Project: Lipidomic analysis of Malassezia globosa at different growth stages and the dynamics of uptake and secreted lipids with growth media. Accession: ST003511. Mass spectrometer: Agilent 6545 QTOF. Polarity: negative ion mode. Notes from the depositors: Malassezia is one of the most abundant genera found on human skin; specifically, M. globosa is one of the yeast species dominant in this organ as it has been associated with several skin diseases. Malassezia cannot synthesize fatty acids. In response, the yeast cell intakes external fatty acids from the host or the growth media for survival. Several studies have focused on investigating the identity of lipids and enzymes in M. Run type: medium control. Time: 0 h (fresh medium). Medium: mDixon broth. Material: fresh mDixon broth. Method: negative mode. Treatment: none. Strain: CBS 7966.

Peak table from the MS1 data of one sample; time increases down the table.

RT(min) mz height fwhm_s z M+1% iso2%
4.24 499.114 1.7e3 4 - - -
4.24 699.533 1.7e3 3 1 49 -
4.24 139.007 1.1e3 4 - - -
4.24 451.286 1.1e3 4 - - -
4.24 382.279 2.7e3 4 1 37 -
4.24 339.328 1.3e3 2 - - -
4.25 426.285 2.6e3 4 1 28 -
4.25 406.259 1.9e3 5 1 28 -
4.25 423.249 1.9e3 3 1 31 -
4.25 364.269 1.9e3 4 1 37 -
4.25 374.248 1.9e3 4 - - -
4.25 452.264 1.6e3 4 - - -
4.25 105.017 1.4e3 5 - - -
4.25 501.110 1.3e3 5 - - -
4.25 247.026 1.1e3 9 - - -
4.26 401.267 2.9e3 3 1 26 -
4.26 425.289 1.6e3 4 - - -
4.26 426.287 2.0e3 5 1 36 -
4.27 969.006 1.0e3 5 - - -
4.28 155.874 1.5e3 1 - - -
4.35 247.023 1.2e3 4 - - -
4.35 172.831 3.1e3 6 - - -
4.36 284.269 1.5e3 3 - - -
4.37 569.302 1.7e3 5 1 42 29
4.38 403.309 1.3e3 4 - - -
4.38 218.032 1.1e3 9 - - -
4.40 221.024 1.1e3 6 - - -
4.40 447.334 1.2e3 4 - - -
4.43 327.275 1.3e3 4 - - -
4.45 297.245 1.9e3 3 1 30 -
4.45 295.228 1.6e3 2 - - -
4.47 103.002 1.1e3 3 - - -
4.47 105.017 1.7e3 2 - - -
4.47 177.016 1.2e3 4 - - -
4.49 569.302 1.2e3 4 1 56 103
4.50 119.025 1.3e3 3 - - -
4.54 220.027 1.2e3 3 - - -
4.54 201.023 1.7e3 5 - - -
4.57 175.003 1.4e3 4 - - -
4.58 838.585 1.3e3 4 1 45 -
4.63 174.829 2.0e3 5 - - -
4.65 248.024 1.9e3 1 - - -
4.66 107.025 1.5e3 5 - - -
4.66 411.258 1.1e3 3 - - -
4.67 298.248 2.1e3 5 1 24 -
4.68 410.259 1.2e3 4 - - -
4.74 174.024 1.1e3 2 - - -
4.74 161.004 1.1e3 3 - - -
4.75 246.026 1.3e3 4 - - -
4.77 569.302 1.5e3 5 - - -
4.78 838.585 2.1e3 4 1 61 -
4.81 255.234 2.8e3 4 - - -
4.82 104.997 1.0e3 5 - - -
4.85 106.041 1.1e3 5 - - -
4.87 187.003 1.2e3 6 - - -
4.88 147.009 1.3e3 2 - - -
4.88 233.010 1.2e3 4 - - -
4.89 339.328 1.1e3 3 1 31 -
4.90 1295.796 1.2e3 15 1 62 -
4.93 295.229 2.6e3 4 - - -
4.93 132.013 1.7e3 3 - - -
4.93 221.800 1.1e3 16 - - -
4.95 838.585 1.7e3 5 - - -
4.96 1339.822 1.1e3 25 - - -
4.97 839.588 1.2e3 3 1 47 -
4.98 119.025 1.2e3 5 - - -
4.99 107.025 1.3e3 4 - - -
4.99 105.017 1.4e3 1 - - -
5.01 1207.744 1.1e3 23 - - -
5.01 414.303 1.7e3 3 - - -
5.03 129.020 1.1e3 7 - - -
5.03 1251.770 1.2e3 20 - - -
5.03 157.871 1.1e3 3 - - -
5.04 781.564 1.8e3 3 1 39 -
5.10 373.276 1.4e3 8 1 35 -
5.11 182.989 1.1e3 2 - - -
5.11 218.930 1.1e3 4 - - -
5.13 838.585 1.5e3 4 1 67 -
5.18 247.024 1.2e3 5 - - -
5.19 285.245 2.9e3 5 1 24 -
5.19 176.020 1.2e3 3 - - -
5.20 175.004 1.8e3 4 - - -
5.20 353.271 1.1e3 2 - - -
5.20 160.009 1.1e3 5 - - -
5.20 249.021 1.6e3 6 - - -
5.21 221.024 1.1e3 13 - - -
5.22 169.834 2.1e3 7 - - -
5.28 177.017 1.2e3 5 - - -
5.30 107.025 1.6e3 4 - - -
5.31 246.027 1.1e3 3 - - -
5.31 352.288 1.1e3 6 - - -
5.33 219.029 1.1e3 8 - - -
5.33 161.004 1.0e3 5 - - -
5.34 149.004 1.1e3 3 - - -
5.36 129.021 1.1e3 2 - - -
5.39 113.002 1.2e3 7 - - -
5.41 782.565 1.1e3 4 - - -
5.41 116.025 1.5e3 6 - - -
5.42 231.010 1.1e3 6 - - -
5.43 248.025 1.5e3 16 - - -
5.44 781.564 1.6e3 5 - - -
5.44 249.021 1.6e3 7 - - -
5.45 339.328 1.4e3 1 - - -
5.45 130.000 1.2e3 7 - - -
5.47 105.017 1.6e3 3 - - -
5.50 109.041 1.5e3 5 - - -
5.51 437.236 1.5e3 3 - - -
5.51 132.014 1.4e3 4 - - -
5.52 116.025 1.3e3 5 - - -
5.52 177.017 1.2e3 2 - - -
5.52 481.243 1.1e3 5 - - -
5.55 220.027 1.1e3 12 - - -
5.59 201.023 1.2e3 21 - - -
5.60 174.007 1.3e3 7 - - -
5.61 174.025 1.6e3 3 - - -
5.63 146.966 1.2e3 3 - - -
5.64 233.009 1.6e3 10 - - -
5.65 155.874 1.3e3 6 - - -
5.66 247.024 1.4e3 6 - - -
5.66 187.004 1.2e3 5 - - -
5.69 218.031 1.1e3 8 - - -
5.70 277.219 3.4e3 5 - - -
5.70 157.872 1.2e3 4 - - -
5.71 121.042 1.2e3 2 - - -
5.73 171.831 1.5e3 10 - - -
5.75 284.269 1.7e3 9 - - -
5.75 105.017 1.7e3 6 - - -
5.76 387.219 1.1e3 6 1 34 -
5.78 425.254 1.7e3 4 - - -
5.79 463.292 1.3e3 4 - - -
5.79 386.223 1.1e3 5 - - -
5.80 293.179 1.2e3 6 - - -
5.83 132.013 1.2e3 2 - - -
5.83 1013.629 1.1e3 4 - - -
5.84 218.032 1.2e3 5 - - -
5.84 326.188 1.1e3 3 - - -
5.86 617.392 1.7e3 5 - - -
5.87 969.603 1.4e3 4 1 61 22
5.87 174.024 1.1e3 3 - - -
5.87 881.550 3.1e3 5 1 48 18
5.88 204.018 3.4e3 24 - - -
5.88 119.025 1.2e3 4 - - -
5.88 925.575 1.9e3 5 1 52 -
5.88 661.419 1.9e3 7 1 45 -
5.90 837.523 3.0e3 5 1 54 21
5.90 749.471 2.8e3 6 1 48 19
5.90 705.445 2.3e3 6 1 53 -
5.90 428.302 1.3e3 5 - - -
5.91 376.263 1.6e3 3 - - -
5.91 794.502 1.5e3 4 1 45 -
5.91 366.284 1.0e3 4 - - -
5.91 109.041 1.5e3 7 - - -
5.91 139.007 1.2e3 2 - - -
5.91 147.008 1.1e3 6 - - -
5.92 384.295 1.6e3 2 1 28 -
5.92 454.279 1.5e3 4 - - -
5.92 408.275 1.2e3 5 - - -
5.92 427.305 1.2e3 3 - - -
5.92 681.581 1.1e3 3 1 51 -
5.93 454.297 1.2e3 4 - - -
5.95 354.303 1.4e3 3 - - -
5.96 469.280 1.4e3 4 - - -
5.97 175.004 1.8e3 6 - - -
5.97 129.020 1.2e3 1 - - -
5.97 277.218 1.4e3 4 - - -
5.97 112.007 1.1e3 5 - - -
6.02 513.307 1.3e3 4 1 42 -
6.05 157.015 2.2e3 13 - - -
6.05 248.026 1.5e3 3 - - -
6.05 247.024 1.3e3 4 - - -
6.06 841.555 1.5e3 4 1 53 -
6.06 557.333 1.3e3 3 1 48 -
6.07 797.529 2.2e3 3 1 60 -
6.12 487.309 1.3e3 5 - - -
6.13 223.798 1.0e3 11 - - -
6.14 203.016 3.3e3 7 - - -
6.14 107.025 2.1e3 2 - - -
6.14 175.003 1.9e3 3 - - -
6.14 130.000 1.7e3 4 - - -
6.14 174.007 1.6e3 3 - - -
6.14 233.009 1.4e3 12 - - -
6.14 248.024 1.3e3 4 - - -
6.15 246.027 1.2e3 4 - - -
6.15 187.003 1.2e3 6 - - -
6.15 129.021 1.2e3 4 - - -
6.16 982.990 2.2e3 4 1 28 -
6.16 130.996 3.1e3 4 - - -
6.16 249.021 1.4e3 12 - - -
6.18 441.230 1.2e3 7 - - -
6.19 456.245 2.0e3 2 - - -
6.20 109.041 1.6e3 6 - - -
6.21 417.322 1.1e3 5 - - -
6.21 423.295 1.5e3 3 - - -
6.21 265.149 1.4e3 2 - - -
6.22 413.235 2.6e3 5 - - -
6.22 239.061 1.7e3 3 - - -
6.22 421.228 1.3e3 3 - - -
6.22 115.921 1.3e3 5 - - -
6.22 165.041 1.1e3 4 - - -
6.22 409.281 1.8e3 3 - - -
6.22 507.444 1.5e3 3 - - -
6.22 174.956 1.1e3 1 - - -
6.22 411.241 1.1e3 3 - - -
6.23 293.178 2.5e3 4 - - -
6.23 412.238 2.0e3 4 - - -
6.23 395.264 1.3e3 3 - - -
6.23 321.209 1.1e3 3 - - -
6.23 223.029 1.5e3 5 - - -
6.25 457.243 1.8e3 5 - - -
6.25 104.021 1.2e3 2 - - -
6.25 146.012 1.1e3 4 - - -
6.27 218.032 1.5e3 9 - - -
6.28 149.004 1.2e3 3 - - -
6.30 147.009 1.6e3 3 - - -
6.30 174.007 1.4e3 8 - - -
6.30 232.013 1.3e3 8 - - -
6.31 175.003 2.4e3 7 - - -
6.31 249.021 1.6e3 9 - - -
6.32 247.025 1.3e3 10 - - -
6.32 176.020 1.3e3 4 - - -
6.32 201.023 1.5e3 9 - - -
6.33 303.234 2.9e3 4 - - -
6.33 187.003 1.2e3 3 - - -
6.34 779.548 1.5e3 3 1 52 -
6.34 175.021 1.4e3 6 - - -
6.34 822.590 1.1e3 3 1 72 -
6.35 174.024 1.4e3 9 - - -
6.36 380.319 1.5e3 4 - - -
6.36 202.019 3.4e3 10 - - -
6.36 297.244 1.7e3 4 1 33 -
6.36 246.027 1.4e3 3 - - -
6.37 982.990 2.5e3 9 - - -
6.37 132.013 1.7e3 5 - - -
6.37 233.009 1.4e3 6 - - -
6.37 156.014 1.0e3 4 - - -
6.38 219.029 1.4e3 4 - - -
6.38 136.862 1.9e3 15 - - -
6.38 428.319 1.3e3 4 - - -
6.38 262.039 1.1e3 3 - - -
6.41 353.271 1.6e3 2 - - -
6.42 116.026 1.5e3 6 - - -
6.42 281.249 1.1e3 6 - - -
6.43 337.206 1.7e3 4 - - -
6.43 421.228 1.5e3 4 - - -
6.43 293.179 2.0e3 6 - - -
6.43 239.060 1.6e3 5 - - -
6.43 354.302 1.3e3 4 - - -
6.43 139.007 1.1e3 12 - - -
6.44 395.264 1.0e3 2 - - -
6.44 423.296 1.3e3 4 1 37 -
6.45 409.279 1.5e3 5 - - -
6.46 223.028 1.6e3 5 - - -
6.46 254.221 1.3e3 6 - - -
6.47 368.318 1.3e3 4 - - -
6.48 130.041 1.0e3 2 - - -
6.48 507.255 1.0e3 2 - - -
6.49 109.041 1.5e3 2 - - -
6.49 463.251 1.4e3 3 1 44 40
6.49 506.261 1.1e3 3 - - -
6.51 247.025 1.3e3 12 - - -
6.51 107.025 1.1e3 2 - - -
6.52 354.303 2.6e3 4 1 29 -
6.52 201.023 1.6e3 12 - - -
6.53 157.015 2.6e3 6 - - -
6.54 125.899 2.0e3 2 - - -
6.54 247.023 1.1e3 2 - - -
6.56 175.003 2.7e3 9 1 16 -
6.56 187.003 1.9e3 8 - - -
6.57 130.000 2.1e3 9 - - -
6.57 982.989 1.9e3 10 - - -
6.57 186.007 1.4e3 2 - - -
6.57 547.388 1.1e3 3 - - -
6.58 248.024 2.0e3 6 - - -
6.58 233.009 2.0e3 8 - - -
6.58 202.019 3.2e3 10 - - -
6.58 177.016 1.3e3 2 - - -
6.58 221.024 1.1e3 4 - - -
6.59 487.310 2.1e3 8 - - -
6.59 174.007 1.8e3 9 - - -
6.59 218.031 1.4e3 3 - - -
6.60 249.021 1.5e3 7 - - -
6.60 356.290 1.2e3 4 - - -
6.60 503.361 1.1e3 4 - - -
6.60 169.834 1.1e3 4 - - -
6.61 232.013 1.4e3 5 - - -
6.61 129.021 1.6e3 6 - - -
6.61 781.564 1.4e3 3 1 58 -
6.62 191.015 1.2e3 5 - - -
6.63 355.287 2.8e3 4 - - -
6.63 105.017 2.0e3 11 - - -
6.63 1045.644 1.1e3 3 - - -
6.64 313.218 1.4e3 4 - - -
6.64 115.920 1.7e3 4 - - -
6.64 682.077 1.3e3 2 1 70 -
6.65 681.075 1.7e3 2 - - -
6.65 282.242 1.3e3 3 - - -
6.65 765.569 1.1e3 3 - - -
6.65 457.258 1.1e3 5 - - -
6.66 437.311 3.3e3 4 - - -
6.66 822.590 3.3e3 2 1 41 -
6.66 410.242 3.0e3 3 - - -
6.66 309.175 2.4e3 4 - - -
6.66 275.169 2.2e3 3 - - -
6.66 466.250 2.1e3 3 - - -
6.66 412.253 2.0e3 2 - - -
6.66 379.159 1.6e3 3 - - -
6.66 455.264 1.3e3 3 - - -
6.66 353.216 1.2e3 2 - - -
6.66 645.475 3.2e3 2 1 38 -
6.66 631.478 2.9e3 2 1 34 -
6.66 397.242 2.7e3 3 - - -
6.66 347.222 2.6e3 3 - - -
6.66 672.490 2.6e3 2 - - -
6.66 413.252 2.3e3 3 1 41 -
6.66 481.264 1.9e3 4 - - -
6.66 412.250 1.7e3 3 - - -
6.66 429.268 1.7e3 6 1 39 -
6.66 425.259 1.7e3 3 - - -
6.66 239.096 1.6e3 3 - - -
6.66 367.249 1.6e3 3 - - -
6.66 321.211 1.6e3 3 - - -
6.66 473.284 1.4e3 5 1 42 -
6.66 581.456 1.2e3 3 1 52 -
6.66 393.245 1.2e3 2 - - -
6.66 456.262 1.2e3 3 - - -
6.66 453.249 1.1e3 2 - - -
6.66 644.478 1.1e3 3 - - -
6.66 671.493 1.1e3 2 - - -
6.66 473.310 1.1e3 4 - - -
6.67 381.233 3.2e3 3 1 26 -
6.67 381.248 2.6e3 3 1 19 -
6.67 467.246 2.5e3 4 1 26 20
6.67 139.007 2.3e3 4 - - -
6.67 717.496 2.3e3 3 1 47 -
6.67 455.246 2.1e3 4 - - -
6.67 454.250 1.8e3 3 - - -
6.67 716.497 1.8e3 2 - - -
6.67 253.218 1.8e3 4 - - -
6.67 865.712 1.7e3 2 1 69 -
6.67 365.235 1.5e3 3 - - -
6.67 689.483 1.5e3 2 1 48 -
6.67 353.202 1.5e3 4 - - -
6.67 469.287 1.2e3 2 - - -
6.67 104.021 1.2e3 8 - - -
6.67 647.487 1.2e3 2 - - -
6.67 421.278 1.1e3 3 - - -
6.67 489.278 1.9e3 6 1 43 -
6.67 459.294 1.4e3 3 - - -
6.68 223.029 2.2e3 6 - - -
6.68 417.323 1.8e3 7 - - -
6.68 303.201 1.5e3 3 - - -
6.68 132.923 1.3e3 6 - - -
6.68 132.015 2.2e3 4 - - -
6.68 957.591 1.6e3 4 1 52 -
6.68 451.293 1.6e3 5 - - -
6.68 299.026 1.1e3 5 - - -
6.69 239.060 2.8e3 5 - - -
6.69 165.041 1.2e3 5 - - -
6.72 913.563 1.4e3 5 1 60 -
6.72 291.233 1.1e3 3 - - -
6.74 869.532 1.2e3 3 1 61 -
6.76 146.012 1.4e3 3 - - -
6.76 186.007 1.2e3 4 - - -
6.77 182.988 1.7e3 6 - - -
6.78 233.009 1.9e3 7 - - -
6.78 249.021 1.7e3 5 - - -
6.80 232.013 1.2e3 8 - - -
6.82 483.259 1.1e3 6 - - -
6.83 103.001 1.3e3 5 - - -
6.84 109.041 1.6e3 4 - - -
6.84 829.536 1.3e3 3 1 42 -
6.85 438.254 1.2e3 6 - - -
6.85 467.246 1.1e3 6 1 46 -
6.87 246.027 1.2e3 8 - - -
6.87 267.233 1.4e3 2 - - -
6.87 247.026 1.2e3 12 - - -
6.87 395.338 1.2e3 3 - - -
6.88 313.221 2.4e3 3 - - -
6.89 187.004 1.7e3 2 - - -
6.91 516.324 1.1e3 5 - - -
6.92 119.025 1.1e3 9 - - -
6.93 471.259 1.4e3 3 - - -
6.93 470.262 1.1e3 3 - - -
6.93 428.251 1.2e3 2 - - -
6.93 426.254 1.2e3 3 - - -
6.93 239.060 1.1e3 3 - - -
6.94 427.251 1.7e3 3 - - -
6.94 455.246 1.2e3 3 - - -
6.94 741.484 1.1e3 3 - - -
6.97 464.116 1.1e3 2 - - -
6.98 507.122 3.4e3 3 1 46 34
6.98 128.999 1.0e3 9 - - -
6.99 248.025 2.0e3 26 - - -
7.00 329.249 3.2e3 3 1 34 -
7.00 218.031 1.5e3 3 - - -
7.02 123.902 1.8e3 7 - - -
7.02 280.237 1.4e3 4 - - -
7.02 483.259 1.1e3 3 - - -
7.02 438.254 1.1e3 3 - - -
7.03 174.007 3.2e3 4 - - -
